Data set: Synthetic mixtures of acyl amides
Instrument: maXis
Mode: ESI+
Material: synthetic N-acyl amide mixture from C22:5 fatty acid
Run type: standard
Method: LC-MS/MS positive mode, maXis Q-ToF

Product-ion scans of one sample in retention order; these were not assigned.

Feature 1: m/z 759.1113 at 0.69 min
[121.0642/30.1 138.0917/11.9 622.0278/100.0 623.0280/12.8]

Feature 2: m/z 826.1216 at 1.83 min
[146.0623/5.2 188.0728/34.1 205.0958/12.1 622.0298/100.0 623.0319/19.8]

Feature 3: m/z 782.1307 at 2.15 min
[144.0814/100.0 145.0857/8.6 161.1087/17.8 162.1132/4.2 622.0244/16.1]

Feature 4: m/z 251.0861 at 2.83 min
[147.0262/68.1 159.0682/20.6 160.0751/51.7 164.0498/12.8 165.0367/21.5 175.0239/63.5 176.0256/10.8 192.0484/100.0 193.0511/8.6 206.0669/8.1 208.0425/8.3 234.0594/83.0 235.0615/7.5 251.0853/12.9]

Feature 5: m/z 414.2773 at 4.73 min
[95.0613/4.0 109.0758/8.0 122.0709/10.9 136.0870/100.0 137.0891/6.0 161.0945/4.7 162.1017/4.8 396.2635/8.0 414.2748/14.9]

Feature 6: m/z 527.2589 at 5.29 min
[145.0984/4.5 147.1165/6.2 149.0974/6.1 190.0346/7.7 207.0594/5.9 232.0435/100.0 233.0469/8.1 235.0533/41.9 236.0613/4.3 249.0718/68.4 250.0712/9.6 267.1252/5.6 525.3268/4.5 527.2572/5.4]

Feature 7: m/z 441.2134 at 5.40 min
[144.0772/4.4 190.0302/9.0 204.0492/10.3 232.0440/100.0 233.0455/16.5 249.0687/14.2]

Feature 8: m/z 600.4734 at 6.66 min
[182.1198/3.3 200.1282/80.9 201.1309/10.4 271.2007/4.8 370.3123/8.1 384.3244/8.3 385.3303/3.4 582.4694/7.2 583.4446/7.3 600.4738/100.0]

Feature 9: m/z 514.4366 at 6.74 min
[84.0820/4.5 112.1138/4.1 114.0919/93.8 123.0401/4.2 147.1141/5.1 185.1670/6.3 370.3198/9.4 384.3317/17.1 385.3262/5.6 497.4143/5.1 498.4016/4.3 514.4373/100.0]

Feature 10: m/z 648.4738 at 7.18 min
[95.0613/7.6 123.0423/7.2 221.1136/5.1 237.1108/8.7 265.1035/5.7 289.1865/6.2 301.1919/12.7 309.1380/5.0 319.2022/35.8 320.2026/9.5 336.2282/20.1 337.2344/5.3 424.3332/5.5 648.4727/100.0]

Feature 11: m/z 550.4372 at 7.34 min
[144.0791/7.0 148.1125/4.1 167.1184/7.2 207.0989/5.0 295.1699/4.3 321.2359/4.3 384.3241/4.2 548.4525/5.4 550.4373/100.0]

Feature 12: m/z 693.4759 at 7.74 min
[95.0867/2.9 169.0480/2.8 271.1159/2.6 693.4755/100.0]

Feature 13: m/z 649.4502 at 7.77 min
[169.1015/1.3 181.0842/1.3 193.0810/1.4 209.0797/1.5 371.1635/1.4 647.3213/2.4 649.4493/100.0]

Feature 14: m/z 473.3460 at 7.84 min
[144.0815/100.0 145.0840/9.4 473.3454/53.3]

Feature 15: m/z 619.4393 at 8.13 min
[121.0658/0.8 144.0796/0.7 197.0785/0.8 269.9353/0.6 331.9547/1.3 393.9707/1.8 413.9781/1.1 415.9721/2.8 455.9868/2.5 475.9944/2.4 477.9877/4.7 540.0086/8.6 558.0186/3.7 619.4395/100.0]

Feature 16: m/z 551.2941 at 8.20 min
[178.0324/18.2 195.0594/14.3 222.0228/6.4 549.4027/100.0]

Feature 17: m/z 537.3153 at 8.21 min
[131.0860/4.0 133.1007/4.2 145.1017/4.5 149.0063/20.2 166.0319/7.7 208.0431/100.0 209.0462/15.6 210.0390/4.1 225.0703/29.8]

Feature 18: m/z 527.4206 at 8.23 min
[127.0761/8.6 144.0803/5.2 166.0873/4.3 197.1645/8.4 198.1496/100.0 199.1512/14.0 209.0802/6.0 215.1753/73.6 216.1760/6.8 384.3280/27.8 385.3300/10.0 401.3538/21.1 402.3565/6.8 527.4163/4.5]

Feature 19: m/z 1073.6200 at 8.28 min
[203.1802/4.0 208.0430/55.7 209.0467/6.3 225.0700/100.0 226.0723/11.2 227.0668/4.4 313.2529/9.3 537.3134/18.0 538.3174/6.6]

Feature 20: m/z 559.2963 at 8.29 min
[123.0420/11.7 144.0806/5.9 177.0888/4.9 197.0796/5.9 209.0759/4.6 237.1173/4.6 253.1037/4.7 295.1530/8.3 557.3820/8.0 559.2966/100.0]

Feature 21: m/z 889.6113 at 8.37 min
[116.0711/100.0 117.0736/6.3 150.0589/13.9 313.2533/8.6 428.3160/18.6 429.3210/5.2 466.2725/11.4]

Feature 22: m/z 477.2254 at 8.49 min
[111.1178/8.6 171.0074/4.1 279.0636/100.0 280.0677/18.2 389.1742/12.5 477.2263/76.5]

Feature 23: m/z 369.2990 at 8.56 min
[121.0618/3.4 122.0606/2.8 123.0439/4.9 144.0805/42.1 145.0844/3.8 181.0877/6.4 193.0830/3.0 209.0798/5.4 211.1024/2.8 367.2170/2.9 369.2992/100.0]

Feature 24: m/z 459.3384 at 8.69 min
[95.0866/5.7 117.0681/4.4 144.0814/74.4 145.0870/7.8 195.1007/5.6 197.0838/5.0 299.0606/4.3 417.3904/4.1 457.3487/100.0]

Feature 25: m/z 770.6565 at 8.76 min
[370.3119/48.4 371.3148/13.2 384.3279/3.5 441.3865/3.0 458.4121/2.2 770.6571/100.0]

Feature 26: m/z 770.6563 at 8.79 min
[370.3116/55.1 371.3149/14.9 384.3275/4.3 441.3857/3.0 458.4115/2.5 753.6337/2.3 770.6565/100.0]

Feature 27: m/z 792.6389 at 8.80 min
[125.0607/2.5 138.0640/1.9 144.0830/3.0 181.0855/2.5 197.0768/4.6 209.0784/2.5 223.1063/2.1 237.1098/2.2 792.6386/100.0]

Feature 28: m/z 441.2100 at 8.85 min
[121.0629/43.0 123.0432/100.0 123.0874/26.9 123.1196/23.2 125.0933/22.4 144.0822/34.4 165.0505/28.7 181.0851/43.3 197.0830/38.4 235.1318/35.0 253.1099/47.9 255.1210/28.7 267.1195/29.2 439.2399/23.8]

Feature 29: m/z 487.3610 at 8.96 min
[121.1036/2.8 123.0394/3.6 144.0808/6.1 159.0918/3.4 209.0862/2.5 265.1118/2.6 485.3088/2.9 485.3536/4.4 487.3622/100.0]

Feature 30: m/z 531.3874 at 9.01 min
[123.0404/3.1 137.0555/3.5 138.0644/2.1 181.0826/3.9 255.1160/2.4 267.1193/2.4 285.1274/3.2 327.1793/2.7 495.3350/6.0 496.3357/2.7 529.3699/13.2 531.3855/100.0]

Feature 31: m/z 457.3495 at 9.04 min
[121.0649/8.8 123.0444/4.9 133.1012/3.3 135.0812/4.0 137.0577/5.4 144.0836/4.9 179.1039/4.6 181.0847/3.8 182.1234/2.9 195.0666/3.4 251.0881/4.5 325.1588/3.0 457.3508/100.0]

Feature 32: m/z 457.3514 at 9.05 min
[121.0691/11.7 121.1024/4.9 123.0432/9.3 123.0840/5.6 137.0570/9.7 144.0777/5.7 195.1057/6.0 197.0784/4.3 209.0783/5.8 211.0956/5.8 213.0759/5.0 237.1096/6.2 455.3365/5.9 457.3504/100.0]

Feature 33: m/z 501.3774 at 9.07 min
[95.0499/3.3 107.0509/3.4 123.0427/8.1 123.0798/4.4 137.0933/3.7 145.1026/3.3 181.0839/5.2 188.1291/4.4 237.1131/5.6 293.1749/3.2 414.3013/8.3 445.3394/5.5 499.2617/4.8 501.3770/100.0]

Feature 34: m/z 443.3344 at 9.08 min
[109.1029/2.8 123.0462/5.4 123.0810/3.4 137.1287/2.6 139.0770/3.0 175.0396/3.0 181.0867/10.0 197.0811/5.2 261.1287/2.8 311.1462/4.9 441.3195/9.3 443.3343/100.0]

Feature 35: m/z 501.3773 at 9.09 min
[121.0633/3.9 123.0419/5.4 137.0952/3.5 181.0789/2.8 197.0806/3.5 235.1359/3.1 237.1101/4.3 291.1654/3.4 309.1671/3.0 319.1371/3.1 499.3703/4.7 501.3786/100.0]

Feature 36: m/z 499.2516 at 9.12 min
[121.0620/59.8 123.0432/88.0 177.0880/37.3 179.1042/51.8 181.0838/48.6 195.1019/39.1 209.0783/44.6 223.0946/56.2 237.1097/100.0 253.1043/44.9 367.1797/38.8 381.1866/36.2 497.3590/40.2 499.2531/40.9]

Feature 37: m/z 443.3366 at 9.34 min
[123.0414/6.4 137.0589/3.4 181.0856/5.3 195.1010/3.0 197.0759/2.6 209.0765/2.7 211.0894/3.0 237.1117/5.7 253.1058/2.9 311.1467/3.8 443.3348/100.0]

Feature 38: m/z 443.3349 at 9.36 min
[123.0391/2.2 137.0554/2.1 165.0536/2.4 181.0859/3.2 183.0637/2.2 205.0854/2.4 223.0915/2.3 235.1344/2.1 237.1131/3.2 239.0900/2.2 255.1208/3.0 295.1520/3.1 311.1457/2.4 443.3356/100.0]

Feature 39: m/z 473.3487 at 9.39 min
[121.0646/5.3 123.0416/11.5 123.0822/3.8 137.0569/9.0 144.0819/42.6 145.0831/4.4 183.0647/4.8 193.0841/6.4 197.0819/3.6 209.0755/6.5 267.1112/4.8 283.1548/3.6 471.3376/5.3 473.3455/100.0]

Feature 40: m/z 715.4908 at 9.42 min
[123.0421/16.2 181.0837/7.8 193.0848/7.5 311.1475/9.8 351.1422/7.1 367.2239/18.9 383.2142/7.2 385.2363/100.0 386.2396/28.9 712.5477/29.6 713.3972/7.9 713.4743/15.4 713.5543/12.9 715.4898/91.4]

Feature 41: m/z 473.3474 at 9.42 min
[123.0409/21.2 144.0822/45.4 165.0582/4.1 169.0859/5.0 193.0848/4.2 195.0985/4.7 197.0725/4.5 209.0788/7.8 223.0932/4.5 267.1241/6.0 471.2943/5.2 471.3333/6.4 471.3777/4.2 473.3440/100.0]

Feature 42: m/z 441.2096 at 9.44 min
[123.0434/100.0 137.0563/40.9 144.0799/76.7 179.0684/26.8 181.0838/52.1 183.0600/22.4 193.0863/30.9 195.1014/27.2 237.1076/33.3 251.1241/30.7 255.1170/39.6 267.1140/22.4 295.1465/29.7 311.1484/26.5]

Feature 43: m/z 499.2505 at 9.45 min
[99.0495/28.3 121.0617/67.6 123.0422/100.0 123.0803/27.1 125.0215/34.7 193.0844/29.4 195.1023/32.1 197.0787/30.9 205.0855/29.4 209.0777/27.4 210.0798/30.3 251.1298/44.6 253.1346/28.9 497.3463/34.7]

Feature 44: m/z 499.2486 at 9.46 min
[123.0413/100.0 137.0585/59.7 144.0805/37.3 163.0750/26.6 181.0836/40.8 197.0769/29.9 209.0775/26.1 237.1134/42.3 251.1278/27.1 255.1158/28.6 267.1241/32.9 311.1527/26.6 325.1664/32.1 367.1719/27.9]

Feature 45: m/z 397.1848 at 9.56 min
[95.0605/40.6 105.0698/36.3 109.1037/48.0 121.0641/39.1 123.0409/45.2 125.0226/34.5 131.0835/40.6 156.1400/46.6 181.0838/52.0 183.0630/58.3 195.1017/35.9 209.0810/100.0 267.1189/45.9 395.1694/58.7]

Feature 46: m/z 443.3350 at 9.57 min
[121.0638/2.1 123.0419/3.0 137.0562/3.5 179.0685/4.2 181.0837/3.2 195.0993/3.2 207.0992/2.2 237.1136/3.5 253.1437/1.7 255.1187/3.6 261.1310/2.6 441.1991/2.2 441.3102/2.2 443.3350/100.0]

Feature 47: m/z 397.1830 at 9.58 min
[97.0653/37.5 105.0703/37.5 121.0622/29.4 121.1007/59.2 123.0423/68.4 137.0589/47.4 151.1457/32.7 156.0946/28.7 181.0838/67.3 195.1000/35.7 209.0762/100.0 211.0922/32.7 283.1134/47.4 395.2075/34.6]

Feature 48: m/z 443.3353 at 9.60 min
[123.0435/5.7 137.0576/3.4 179.0675/2.0 181.0807/1.8 183.0631/2.4 193.0839/2.8 221.1146/1.9 235.1281/2.0 237.1155/2.2 239.0922/1.9 311.1464/3.4 441.2443/2.2 441.3222/3.4 443.3357/100.0]

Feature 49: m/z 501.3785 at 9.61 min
[123.0422/3.1 137.0566/3.5 177.0876/3.4 181.0837/4.1 193.0840/2.6 197.0797/2.4 211.0986/2.2 237.1087/5.3 251.1195/2.1 305.1584/2.5 311.1399/2.2 499.2559/4.3 499.3555/2.2 501.3777/100.0]

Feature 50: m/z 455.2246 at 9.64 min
[123.0420/100.0 137.0583/39.0 163.0721/37.5 164.0818/34.6 181.0877/44.5 195.1012/39.0 197.0754/35.8 209.0815/76.8 223.0964/68.3 237.1099/69.8 251.1319/33.4 253.1063/38.7 267.1188/73.2 295.1602/32.6]

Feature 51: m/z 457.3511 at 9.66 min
[123.0424/5.7 137.0553/2.6 144.0810/3.4 163.0727/3.8 181.0876/4.7 193.0835/4.0 195.0968/2.9 209.0809/4.5 237.1096/4.8 239.0901/3.5 267.1160/3.4 325.1586/2.7 455.3490/3.0 457.3514/100.0]

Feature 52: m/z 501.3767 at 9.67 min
[123.0427/6.7 137.0600/4.6 163.0740/4.2 179.0698/3.6 181.0853/5.5 195.0990/4.9 223.0961/2.9 237.1100/4.2 251.1267/3.3 255.1140/3.0 269.1380/3.0 369.1477/3.2 369.1899/2.8 501.3783/100.0]

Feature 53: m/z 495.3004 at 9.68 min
[123.0418/6.5 159.0946/7.5 165.0549/8.5 177.0905/16.2 179.0688/9.6 181.0867/8.4 193.0868/13.6 223.0935/7.8 235.1303/11.1 237.1105/9.3 307.1509/7.5 493.3053/9.8 493.4546/6.8 495.3023/100.0]

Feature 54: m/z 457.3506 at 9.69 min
[121.0632/2.4 123.0425/10.2 177.0917/3.4 181.0834/4.5 195.1013/3.0 197.0787/3.4 209.0770/3.4 210.0784/2.5 237.1061/2.8 255.1218/3.0 269.1332/3.2 309.1375/2.4 455.3421/2.9 457.3501/100.0]

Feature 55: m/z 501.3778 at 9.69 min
[123.0426/7.4 181.0858/3.2 193.0817/2.8 195.1010/3.1 197.0761/1.9 209.0820/2.1 209.1207/2.2 211.0998/3.1 237.1100/5.7 251.1278/2.8 363.1761/2.0 499.2525/2.0 499.3672/4.5 501.3772/100.0]

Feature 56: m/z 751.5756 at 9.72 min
[88.1128/1.3 123.0425/0.9 179.1049/0.8 197.0823/0.9 209.0795/0.7 255.1215/0.8 334.2744/0.7 351.1765/0.7 370.2482/1.6 424.2380/0.7 748.5467/1.6 749.4341/1.1 749.5106/0.9 751.5736/100.0]

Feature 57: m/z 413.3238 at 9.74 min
[121.0635/4.4 123.0425/8.4 124.0424/3.8 181.0847/6.9 197.0788/6.4 209.0814/7.3 223.0939/11.7 267.1185/4.8 283.1102/4.3 413.3244/100.0]

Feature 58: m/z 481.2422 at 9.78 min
[123.0428/4.4 144.0812/100.0 145.0841/22.6 161.1114/4.4 181.0836/7.3 235.1314/5.1 237.1059/5.1 277.1419/4.3 479.2647/5.2]

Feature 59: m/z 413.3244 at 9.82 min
[109.1014/4.6 115.0759/5.6 123.0428/10.4 123.0792/6.2 137.0573/5.4 179.0685/4.5 197.0805/4.6 209.0777/12.9 251.0946/4.6 255.1194/4.8 267.1212/5.5 281.1432/4.3 411.3014/4.0 413.3236/100.0]

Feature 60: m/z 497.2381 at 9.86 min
[121.0635/41.2 123.0420/100.0 177.0896/52.1 181.0842/98.5 193.0849/58.8 223.0906/44.7 237.1110/53.6 251.1278/38.8 255.1222/31.8 267.1195/38.8 309.1719/35.7 494.5712/46.9 495.2559/32.7 495.5739/34.0]

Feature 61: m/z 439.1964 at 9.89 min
[121.0659/35.7 123.0416/100.0 181.0859/27.8 193.0837/87.0 195.0983/45.4 197.0791/45.9 208.1058/29.3 209.0806/51.5 223.0974/28.6 237.1120/78.8 249.1124/35.0 251.1278/37.0 267.1208/30.6 437.2166/69.4]

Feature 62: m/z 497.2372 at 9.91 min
[121.0629/47.6 123.0408/92.3 181.0849/58.2 209.0784/45.6 211.0961/49.1 223.0940/49.6 235.1303/45.2 237.1108/59.0 251.1319/49.6 253.1063/100.0 295.1519/42.9 494.5679/48.9 495.2558/55.1 497.2379/47.8]

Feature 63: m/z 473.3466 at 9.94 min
[123.0422/5.6 144.0802/29.7 165.0519/2.4 181.0848/2.7 193.0830/3.9 197.0765/2.7 207.0980/3.0 209.0793/4.0 221.1176/2.6 253.1066/4.1 267.1270/3.1 471.2183/2.8 471.3351/6.8 473.3456/100.0]

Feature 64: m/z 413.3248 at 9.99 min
[123.0423/5.3 123.0796/3.5 137.0608/4.1 179.0697/3.3 181.0851/2.8 209.0809/10.3 223.0963/3.2 237.1106/3.7 411.1933/4.2 413.3256/100.0]

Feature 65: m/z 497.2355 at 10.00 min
[123.0403/100.0 137.0569/76.1 165.0519/33.0 181.0841/75.9 193.0848/35.1 195.1009/49.0 209.0784/61.8 211.0927/31.3 223.0925/46.1 251.0831/30.7 251.1257/30.5 267.1215/34.2 283.1129/27.0 494.5700/28.6]

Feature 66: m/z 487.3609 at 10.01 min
[97.0674/1.1 104.9937/0.9 121.0627/1.2 123.0422/1.8 181.0871/2.5 183.0647/2.0 197.0772/1.2 209.0821/1.4 485.2411/1.3 485.2993/1.3 485.3521/3.4 487.3611/100.0]

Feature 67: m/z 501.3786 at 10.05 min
[123.0430/6.1 137.0577/5.5 179.1095/2.2 181.0828/4.8 195.0991/3.2 197.0797/3.0 209.0781/2.8 209.1183/2.2 235.1326/3.0 237.1137/3.5 279.1180/3.2 371.1907/2.3 499.3214/2.4 501.3772/100.0]

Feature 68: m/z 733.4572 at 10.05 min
[123.0421/18.6 181.0844/12.4 209.0801/7.8 341.1582/8.5 353.2510/10.2 367.2238/94.8 368.2273/11.4 385.2304/7.7 403.2101/7.2 697.4820/100.0 698.4803/32.8 699.4925/8.8 731.5422/9.8 733.4536/28.2]

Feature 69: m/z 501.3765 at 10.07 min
[123.0417/8.3 137.0552/2.1 139.0734/2.4 181.0832/4.8 193.0840/2.4 197.0818/3.7 209.0786/2.6 235.1272/2.2 237.1113/4.1 253.1068/3.0 255.1226/2.0 295.1552/2.6 311.1510/3.1 501.3756/100.0]

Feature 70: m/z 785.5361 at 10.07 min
[123.0434/8.0 181.0844/5.3 454.3177/4.1 749.5590/100.0 750.5616/47.7 751.5674/11.3 781.5720/4.3 782.5790/6.8 785.5364/39.0]

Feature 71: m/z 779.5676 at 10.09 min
[293.1357/0.5 421.3184/6.1 422.3154/3.8 423.3064/0.7 450.2981/0.9 467.3252/5.9 468.3266/1.7 779.5682/100.0]

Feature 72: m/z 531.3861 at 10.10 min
[123.0427/3.3 137.0567/2.5 181.0812/1.7 209.0764/1.8 237.1121/1.4 255.1265/1.6 267.1253/1.2 295.1190/1.2 341.1580/1.4 529.2698/2.2 529.3326/2.1 529.3744/1.8 529.4220/3.9 531.3868/100.0]

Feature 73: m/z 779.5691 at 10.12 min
[421.3187/7.3 422.3150/3.4 423.3083/0.9 449.3147/0.8 450.2983/1.2 467.3262/5.8 468.3279/1.7 779.5686/100.0]

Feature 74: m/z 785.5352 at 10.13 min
[749.5569/100.0 750.5609/41.4 751.5694/11.9 782.5830/4.9 785.5367/31.0]

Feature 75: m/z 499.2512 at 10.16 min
[123.0429/45.7 137.0588/13.9 181.0858/32.6 193.0831/32.6 209.0794/18.4 221.1115/24.2 237.1107/25.0 253.1066/18.0 255.1201/20.3 295.1493/19.2 311.1466/17.6 497.2581/21.3 497.3838/100.0 499.2514/20.2]

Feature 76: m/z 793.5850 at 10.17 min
[435.3352/7.8 436.3260/4.5 437.3244/1.3 481.3399/3.9 482.3450/1.4 793.5856/100.0]

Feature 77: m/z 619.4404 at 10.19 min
[123.0428/6.0 137.0583/3.3 181.0826/4.3 193.0853/3.1 209.0782/4.0 329.1600/3.4 393.9721/2.9 415.9724/3.7 477.9825/3.3 540.0070/12.3 558.0195/2.9 617.4231/3.8 617.5209/3.4 619.4389/100.0]

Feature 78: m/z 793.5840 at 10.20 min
[123.0414/1.3 124.0465/0.6 195.0980/0.7 209.0735/0.6 365.1581/0.6 435.3337/10.7 436.3231/5.1 437.3318/1.1 464.2749/0.9 464.3098/0.6 481.3411/5.1 482.3430/0.9 791.6051/0.7 793.5845/100.0]

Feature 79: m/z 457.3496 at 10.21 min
[123.0419/6.6 137.0578/3.4 181.0830/2.7 197.0796/4.6 209.0799/3.0 223.0908/3.0 237.1093/3.6 255.1210/3.2 267.1219/3.0 325.1616/3.8 454.3550/4.0 455.2303/3.2 455.3479/4.8 457.3498/100.0]

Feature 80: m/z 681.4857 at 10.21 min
[123.0418/3.0 179.1019/3.3 181.0849/5.8 195.1001/3.0 209.0790/6.7 237.1086/3.2 253.1037/3.1 293.1340/3.9 311.1474/3.0 323.1474/3.1 329.1566/3.4 678.4838/10.7 679.4530/7.6 681.4842/100.0]

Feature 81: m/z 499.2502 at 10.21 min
[123.0418/100.0 137.0594/27.2 165.0890/25.9 179.0665/43.7 181.0845/36.3 193.0866/25.1 209.0774/36.9 235.1301/26.5 237.1099/56.3 239.1319/25.7 251.1259/20.2 293.1345/20.6 497.2673/23.8 497.3806/29.9]

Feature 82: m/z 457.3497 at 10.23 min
[123.0419/9.2 137.0593/3.5 179.0699/4.2 181.0842/3.4 193.0835/3.4 197.0788/2.1 209.0793/3.3 249.1078/2.2 255.1182/3.0 267.1258/2.9 295.1530/2.5 455.2281/3.9 455.3412/1.9 457.3495/100.0]

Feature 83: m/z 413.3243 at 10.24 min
[123.0411/10.1 123.0813/5.4 124.0436/3.3 181.0829/2.7 183.0616/2.4 195.0996/3.8 197.0797/5.0 209.0786/6.8 221.1148/2.8 223.0983/4.5 325.1644/2.5 411.1972/5.3 411.3053/2.5 413.3238/100.0]

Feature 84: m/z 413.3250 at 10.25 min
[123.0424/9.1 137.0569/3.0 153.0524/2.9 177.0879/2.9 181.0832/3.1 209.0771/9.7 221.1132/2.9 223.0980/6.7 251.0861/3.3 277.1469/2.7 411.2419/3.4 413.3238/100.0]

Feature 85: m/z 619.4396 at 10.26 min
[123.0425/3.3 144.0800/2.9 193.0852/2.2 237.1111/2.2 283.1176/2.6 293.1722/2.3 329.1548/3.0 475.9874/2.2 477.9885/2.2 540.0033/10.3 558.0100/2.9 616.4680/3.1 617.4679/4.7 619.4391/100.0]

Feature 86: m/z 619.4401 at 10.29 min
[123.0424/4.7 137.0583/3.8 181.0857/2.7 197.0787/2.7 209.0791/4.3 221.1158/2.6 255.1205/2.6 477.9864/4.8 540.0034/10.4 558.0188/2.7 616.4678/5.8 617.4722/5.9 617.5152/2.9 619.4386/100.0]

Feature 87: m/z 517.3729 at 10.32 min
[123.0412/4.3 137.0547/2.3 179.0701/2.5 181.0854/5.8 197.0797/4.1 237.1106/3.5 253.1073/2.5 255.1205/3.1 459.3343/2.3 459.4185/2.3 515.2638/2.8 515.3567/5.7 515.4431/28.0 517.3728/100.0]

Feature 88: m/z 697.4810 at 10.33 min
[123.0408/9.7 179.0690/5.7 181.0827/5.4 193.0841/5.3 209.0784/4.9 223.0964/4.4 253.1065/4.9 295.1555/6.1 309.1351/5.4 367.2258/45.2 368.2292/16.4 694.4732/11.6 695.4126/4.3 697.4808/100.0]

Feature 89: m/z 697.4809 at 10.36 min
[123.0403/5.6 137.0568/4.1 179.1067/3.7 181.0814/4.1 195.1022/4.6 237.1096/5.4 267.1232/4.7 323.1479/3.9 353.2483/4.5 367.2260/60.4 368.2307/12.3 694.4824/9.0 695.4739/5.5 697.4791/100.0]

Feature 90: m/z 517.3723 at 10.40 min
[123.0425/6.5 137.0578/2.7 153.0508/1.6 179.0674/1.7 181.0858/2.6 197.0819/3.4 211.0957/2.7 237.1091/4.2 255.1270/1.7 267.1232/2.1 269.1344/2.2 515.3630/5.2 515.4446/12.9 517.3711/100.0]

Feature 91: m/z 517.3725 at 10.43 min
[123.0436/4.0 179.0666/2.3 181.0831/4.5 197.0803/4.8 209.0812/1.9 221.1132/1.9 235.1294/1.8 237.1084/1.5 249.1485/1.5 263.1405/1.6 515.3236/4.4 515.3990/3.9 515.4426/15.7 517.3716/100.0]
